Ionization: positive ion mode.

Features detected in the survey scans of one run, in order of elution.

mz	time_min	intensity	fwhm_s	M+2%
1115.573	11.61	2.2e1	4	-
562.385	11.61	2.2e1	4	-
634.204	11.61	2.1e1	4	-
511.247	11.62	8.4e1	5	-
569.235	11.62	8.1e1	4	67
431.188	11.62	5.3e1	5	-
311.027	11.62	4.1e1	5	-
1147.506	11.62	3.4e1	3	-
799.924	11.62	3.4e1	3	-
1084.543	11.62	3.1e1	3	-
229.140	11.62	2.5e1	6	-
617.239	11.62	2.5e1	4	-
1046.656	11.62	2.3e1	3	-
610.240	11.63	3.6e1	4	-
492.302	11.64	3.5e1	4	-
269.172	11.64	2.0e1	5	-
487.248	11.64	2.0e1	3	-
128.952	11.64	2.4e1	26	-
141.963	11.66	3.3e1	12	-
313.271	11.67	2.3e1	5	-
677.366	11.69	3.8e1	3	-
110.017	11.69	3.0e1	58	-
158.962	11.69	5.4e1	37	-
115.965	11.69	2.6e1	17	-
335.258	11.69	2.2e1	7	-
338.278	11.70	8.2e1	6	-
653.215	11.70	4.7e1	5	-
366.375	11.74	2.0e1	5	-
143.960	11.75	2.1e1	18	-
1102.554	11.78	2.8e1	4	-
1114.790	11.78	2.0e1	4	-
335.149	11.79	3.5e1	7	-
478.286	11.79	3.1e1	6	-
1103.801	11.80	3.4e1	5	-
1102.801	11.80	3.2e1	6	-
544.263	11.80	2.5e1	6	-
494.328	11.80	2.9e1	4	-
1110.793	11.80	2.0e1	4	-
545.381	11.82	4.0e1	3	-
313.268	11.82	2.8e1	5	-
143.959	11.86	2.6e1	11	-
130.967	11.86	2.1e1	16	-
186.967	11.87	2.6e1	6	-
490.263	11.91	7.9e1	4	-
865.461	11.91	4.0e1	5	-
253.044	11.91	3.1e1	5	-
561.184	11.91	2.4e1	3	-
560.183	11.91	2.2e1	6	-
529.244	11.91	8.3e1	4	-
939.492	11.91	3.7e1	4	-
469.132	11.91	2.7e1	4	-
487.147	11.91	2.6e1	6	-
529.252	11.92	9.4e1	5	-
261.220	11.92	8.0e1	5	-
455.211	11.93	8.2e1	5	-
866.450	11.93	2.5e1	4	-
186.961	11.94	2.7e1	9	-
486.135	11.94	2.0e1	5	-
115.965	11.97	3.1e1	12	-
703.396	11.99	2.1e1	4	-
141.960	12.01	3.6e1	6	-
277.217	12.02	3.5e1	3	-
331.279	12.02	3.0e1	3	-
677.365	12.03	8.7e1	4	-
489.329	12.03	2.3e1	3	-
703.374	12.05	2.8e1	6	-
291.251	12.05	2.1e1	4	-
380.335	12.06	5.6e1	4	-
139.988	12.06	4.2e1	25	-
440.355	12.06	3.4e1	4	-
424.358	12.07	3.0e1	5	-
410.344	12.07	2.8e1	3	-
140.995	12.10	2.1e1	3	-
141.959	12.11	2.9e1	3	-
143.962	12.11	2.6e1	5	-
510.206	12.13	2.2e1	5	-
907.566	12.13	2.1e1	4	-
271.981	12.13	2.0e1	4	-
436.277	12.13	8.5e1	4	-
476.269	12.14	4.6e1	7	-
262.142	12.16	5.0e1	5	-
499.340	12.18	5.9e1	6	-
991.673	12.18	4.4e1	3	-
522.789	12.18	2.3e1	3	-
296.138	12.18	2.1e1	5	-
525.298	12.19	3.7e1	3	-
184.986	12.19	3.4e1	35	-
141.956	12.19	2.7e1	4	-
595.254	12.19	2.5e1	4	-
276.628	12.19	2.4e1	3	-
275.629	12.19	2.3e1	5	-
597.298	12.19	8.0e1	6	-
619.279	12.19	6.3e1	6	-
513.306	12.21	3.7e1	4	-
113.963	12.21	3.4e1	9	-
141.960	12.23	3.4e1	10	-
263.238	12.23	2.7e1	5	-
539.317	12.24	3.1e1	4	-
112.515	12.24	2.2e1	18	-
295.225	12.25	3.1e1	3	-
